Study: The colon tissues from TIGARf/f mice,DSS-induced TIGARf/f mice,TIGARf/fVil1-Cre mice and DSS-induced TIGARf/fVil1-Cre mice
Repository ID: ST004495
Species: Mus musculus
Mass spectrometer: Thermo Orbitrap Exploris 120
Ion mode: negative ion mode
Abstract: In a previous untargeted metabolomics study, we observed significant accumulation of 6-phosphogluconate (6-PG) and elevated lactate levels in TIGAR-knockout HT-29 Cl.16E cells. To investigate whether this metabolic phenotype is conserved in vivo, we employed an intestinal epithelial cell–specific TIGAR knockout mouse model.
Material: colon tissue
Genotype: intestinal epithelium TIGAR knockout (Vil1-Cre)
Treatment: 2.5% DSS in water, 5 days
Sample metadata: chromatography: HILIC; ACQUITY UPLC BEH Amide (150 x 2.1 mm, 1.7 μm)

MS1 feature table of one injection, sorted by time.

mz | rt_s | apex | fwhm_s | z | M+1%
654.0821 | 483 | 7.0e5 | 3 | 1 | 17
311.9769 | 483 | 4.0e5 | 4 | - | -
112.0517 | 483 | 3.7e5 | 2 | - | -
843.1360 | 483 | 3.5e5 | 2 | 1 | 25
887.0994 | 483 | 3.0e5 | 3 | 1 | 25
270.9392 | 483 | 1.9e5 | 3 | - | -
909.0815 | 483 | 1.8e5 | 4 | 1 | 16
247.9842 | 483 | 1.6e5 | 5 | - | -
120.9809 | 483 | 1.0e6 | 3 | - | -
89.0244 | 483 | 5.8e5 | 70 | 1 | 4
676.0639 | 483 | 3.4e5 | 4 | 1 | 21
103.0037 | 483 | 2.5e5 | 7 | - | -
453.0752 | 484 | 2.0e5 | 2 | 1 | 8
322.0446 | 484 | 1.6e5 | 8 | 1 | 12
115.0037 | 484 | 1.1e6 | 6 | - | -
351.9688 | 484 | 2.9e5 | 7 | - | -
71.0138 | 484 | 2.6e5 | 4 | - | -
134.0177 | 484 | 1.8e5 | 10 | - | -
566.1232 | 484 | 8.2e5 | 10 | 1 | 25
219.0510 | 484 | 3.2e5 | 6 | 1 | 11
189.0517 | 484 | 2.8e5 | 4 | 1 | 7
163.0248 | 484 | 2.0e5 | 6 | - | -
71.0138 | 485 | 2.4e5 | 3 | - | -
101.0244 | 485 | 1.1e6 | 10 | 1 | 5
103.0037 | 486 | 1.7e5 | 6 | - | -
562.0481 | 487 | 2.5e5 | 5 | - | -
580.0586 | 487 | 4.1e5 | 5 | 1 | 10
629.1349 | 488 | 4.9e5 | 2 | 1 | 24
116.9286 | 488 | 3.7e5 | 3 | - | -
588.0754 | 488 | 7.8e5 | 2 | 1 | 18
271.0572 | 489 | 3.4e5 | 3 | 1 | 10
289.0678 | 489 | 1.6e5 | 3 | 1 | 14
362.0502 | 489 | 1.7e5 | 10 | - | -
354.0607 | 490 | 3.9e5 | 3 | 1 | 14
397.1031 | 490 | 3.8e5 | 3 | 1 | 14
115.0037 | 490 | 4.9e5 | 14 | - | -
116.9286 | 491 | 3.6e5 | 21 | - | -
231.1350 | 495 | 3.2e5 | 3 | 1 | 12
143.9915 | 497 | 2.8e5 | 37 | - | -
93.0207 | 497 | 1.6e5 | 3 | - | -
112.0517 | 497 | 3.5e5 | 2 | - | -
96.9696 | 498 | 5.2e5 | 2 | - | -
112.0517 | 499 | 3.4e5 | 1 | - | -
93.0207 | 499 | 1.7e5 | 7 | - | -
140.0119 | 501 | 1.3e6 | 13 | - | -
96.9696 | 501 | 5.4e5 | 2 | - | -
222.0149 | 502 | 1.9e5 | 14 | - | -
96.9696 | 503 | 5.7e5 | 3 | - | -
259.0224 | 504 | 4.3e5 | 12 | 1 | 8
112.0517 | 504 | 3.5e5 | 2 | - | -
115.0037 | 505 | 2.6e5 | 4 | - | -
112.9857 | 505 | 3.0e5 | 5 | - | -
604.0700 | 505 | 5.0e5 | 2 | 1 | 20
112.0517 | 505 | 3.4e5 | 15 | - | -
96.9696 | 508 | 5.0e5 | 1 | - | -
93.0207 | 508 | 1.6e5 | 4 | - | -
96.9696 | 509 | 4.9e5 | 2 | - | -
601.0091 | 513 | 5.5e5 | 2 | 1 | 17
622.9909 | 513 | 3.1e5 | 2 | 1 | 17
115.0037 | 513 | 2.4e5 | 5 | - | -
93.0207 | 513 | 1.7e5 | 5 | - | -
402.9945 | 513 | 8.0e5 | 2 | 1 | 12
96.9696 | 513 | 4.9e5 | 3 | - | -
116.9286 | 513 | 3.8e5 | 7 | - | -
300.0009 | 513 | 1.9e5 | 3 | - | -
353.0038 | 514 | 4.8e5 | 5 | 1 | 10
112.9857 | 515 | 3.0e5 | 4 | - | -
96.9696 | 517 | 4.9e5 | 6 | - | -
112.9857 | 519 | 3.1e5 | 3 | - | -
101.0244 | 519 | 3.0e5 | 11 | - | -
652.1713 | 519 | 2.2e5 | 2 | 1 | 24
88.9880 | 519 | 1.5e5 | 2 | - | -
154.0622 | 520 | 1.5e5 | 43 | - | -
112.9857 | 521 | 2.9e5 | 2 | - | -
78.9590 | 521 | 1.2e6 | 2 | - | -
242.0799 | 521 | 5.5e5 | 19 | - | -
116.9286 | 521 | 2.8e5 | 3 | - | -
88.9880 | 522 | 1.7e5 | 6 | - | -
96.9696 | 523 | 5.0e5 | 2 | - | -
78.9590 | 524 | 1.2e6 | 3 | - | -
116.9286 | 524 | 2.9e5 | 2 | - | -
315.0808 | 525 | 1.6e5 | 33 | - | -
101.0244 | 525 | 5.1e5 | 1 | - | -
119.0170 | 526 | 3.5e5 | 44 | - | -
115.0037 | 526 | 3.4e5 | 2 | - | -
96.9696 | 526 | 4.9e5 | 2 | - | -
112.9857 | 526 | 3.3e5 | 7 | - | -
112.0517 | 526 | 3.0e5 | 9 | - | -
426.0217 | 526 | 2.4e5 | 43 | - | -
422.0870 | 526 | 1.6e5 | 2 | - | -
191.0197 | 527 | 5.4e5 | 3 | 1 | 8
111.0088 | 527 | 2.9e5 | 3 | - | -
656.1109 | 527 | 2.9e5 | 5 | - | -
219.0510 | 527 | 2.4e5 | 4 | - | -
73.0295 | 527 | 1.6e5 | 50 | - | -
87.0087 | 527 | 1.6e5 | 4 | - | -
338.0487 | 527 | 1.1e6 | 3 | 1 | 11
306.0763 | 527 | 9.7e5 | 3 | 1 | 14
649.1000 | 527 | 7.1e5 | 4 | 1 | 34
794.2104 | 527 | 5.1e5 | 3 | 1 | 33
88.9880 | 527 | 4.2e5 | 2 | - | -
128.0353 | 527 | 3.8e5 | 3 | - | -
254.0783 | 527 | 3.6e5 | 3 | 1 | 11
174.9884 | 527 | 3.1e5 | 2 | - | -
143.0462 | 527 | 2.3e5 | 3 | - | -
563.1233 | 527 | 1.8e5 | 3 | 1 | 27
236.9878 | 527 | 1.6e5 | 3 | - | -
78.9590 | 527 | 1.1e6 | 2 | - | -
667.0642 | 527 | 6.8e5 | 3 | 1 | 43
316.0597 | 527 | 6.4e5 | 3 | 2 | 25
296.0633 | 527 | 5.0e5 | 3 | 2 | 34
333.0285 | 527 | 4.9e5 | 3 | 2 | 36
334.0262 | 527 | 2.4e5 | 3 | 2 | 37
93.0207 | 527 | 2.2e5 | 20 | - | -
515.1018 | 527 | 2.0e5 | 3 | 1 | 22
70.3479 | 527 | 1.9e5 | 4 | - | -
518.1021 | 527 | 1.7e5 | 3 | 1 | 23
103.0037 | 527 | 1.6e5 | 28 | - | -
655.1085 | 528 | 1.0e6 | 6 | - | -
202.0788 | 528 | 6.2e5 | 4 | 1 | 16
816.1927 | 528 | 2.3e5 | 5 | - | -
693.0650 | 528 | 1.6e5 | 7 | 1 | 29
115.0037 | 528 | 3.4e5 | 1 | - | -
671.0837 | 528 | 3.0e5 | 5 | 1 | 32
83.0251 | 528 | 2.1e5 | 48 | - | -
677.0902 | 528 | 3.6e5 | 7 | 1 | 25
94.9806 | 529 | 1.7e5 | 14 | - | -
78.9590 | 529 | 1.0e6 | 2 | - | -
96.9696 | 530 | 5.0e5 | 2 | - | -
120.0316 | 530 | 3.2e5 | 49 | - | -
116.9286 | 530 | 3.1e5 | 5 | - | -
96.9696 | 531 | 4.8e5 | 7 | - | -
78.9590 | 531 | 9.5e5 | 3 | - | -
112.0517 | 531 | 2.8e5 | 5 | - | -
88.9880 | 532 | 1.8e5 | 3 | - | -
173.1044 | 533 | 3.9e5 | 11 | 1 | 9
131.0826 | 533 | 1.6e5 | 10 | - | -
112.0517 | 535 | 2.5e5 | 5 | - | -
88.9880 | 536 | 1.7e5 | 3 | - | -
116.9286 | 536 | 3.0e5 | 3 | - | -
150.0421 | 536 | 1.6e5 | 50 | - | -
96.9696 | 538 | 4.9e5 | 3 | - | -
315.0808 | 538 | 2.2e5 | 35 | - | -
89.0244 | 540 | 4.3e5 | 21 | - | -
94.9806 | 541 | 1.5e5 | 7 | - | -
88.9880 | 541 | 1.7e5 | 10 | - | -
93.0207 | 541 | 1.7e5 | 3 | - | -
96.9696 | 542 | 4.5e5 | 4 | - | -
145.0983 | 542 | 6.0e5 | 10 | - | -
101.0244 | 543 | 2.1e5 | 4 | - | -
112.9857 | 543 | 3.0e5 | 2 | - | -
112.0517 | 543 | 2.5e5 | 7 | - | -
134.0473 | 544 | 3.3e5 | 191 | - | -
85.0043 | 545 | 6.8e5 | 52 | - | -
96.9696 | 545 | 4.4e5 | 2 | - | -
112.9857 | 545 | 3.2e5 | 3 | - | -
101.0244 | 546 | 2.0e5 | 1 | - | -
101.0244 | 547 | 2.0e5 | 2 | - | -
96.9696 | 548 | 4.4e5 | 5 | - | -
112.0517 | 548 | 2.3e5 | 2 | - | -
116.9286 | 549 | 3.6e5 | 24 | - | -
93.0207 | 549 | 1.7e5 | 4 | - | -
101.0244 | 551 | 1.9e5 | 4 | - | -
94.9806 | 551 | 1.6e5 | 2 | - | -
119.0170 | 552 | 3.3e5 | 135 | - | -
112.0517 | 552 | 2.2e5 | 5 | - | -
88.9880 | 553 | 1.6e5 | 8 | - | -
96.9696 | 555 | 4.3e5 | 4 | - | -
93.0207 | 556 | 1.7e5 | 3 | - | -
96.9696 | 557 | 4.1e5 | 3 | - | -
112.0517 | 557 | 2.0e5 | 1 | - | -
112.0517 | 559 | 2.1e5 | 3 | - | -
93.0207 | 560 | 1.7e5 | 6 | - | -
112.9856 | 560 | 2.9e5 | 4 | - | -
96.9696 | 561 | 4.3e5 | 5 | - | -
112.0517 | 561 | 2.0e5 | 3 | - | -
93.0206 | 563 | 1.7e5 | 1 | - | -
112.0517 | 564 | 1.9e5 | 2 | - | -
96.9696 | 565 | 4.3e5 | 4 | - | -
101.0244 | 565 | 1.6e5 | 5 | - | -
112.0516 | 566 | 2.0e5 | 1 | - | -
89.0244 | 567 | 3.8e5 | 13 | - | -
116.9286 | 567 | 3.5e5 | 11 | - | -
93.0207 | 567 | 1.6e5 | 2 | - | -
143.9915 | 567 | 3.9e5 | 35 | 1 | 3
143.9915 | 568 | 3.9e5 | 3 | - | -
78.9591 | 569 | 4.3e5 | 6 | - | -
94.9806 | 570 | 1.7e5 | 3 | - | -
112.0517 | 570 | 2.1e5 | 3 | - | -
96.9696 | 570 | 4.2e5 | 4 | - | -
93.0207 | 571 | 1.7e5 | 2 | - | -
143.9915 | 572 | 3.9e5 | 2 | - | -
112.9856 | 572 | 3.0e5 | 2 | - | -
93.0207 | 573 | 1.6e5 | 4 | - | -
78.9591 | 574 | 4.1e5 | 10 | - | -
96.9696 | 574 | 4.1e5 | 4 | - | -
112.0517 | 574 | 1.8e5 | 4 | - | -
89.0244 | 575 | 3.9e5 | 15 | - | -
101.0244 | 575 | 1.6e5 | 2 | - | -
112.0517 | 577 | 1.7e5 | 1 | 1 | 7
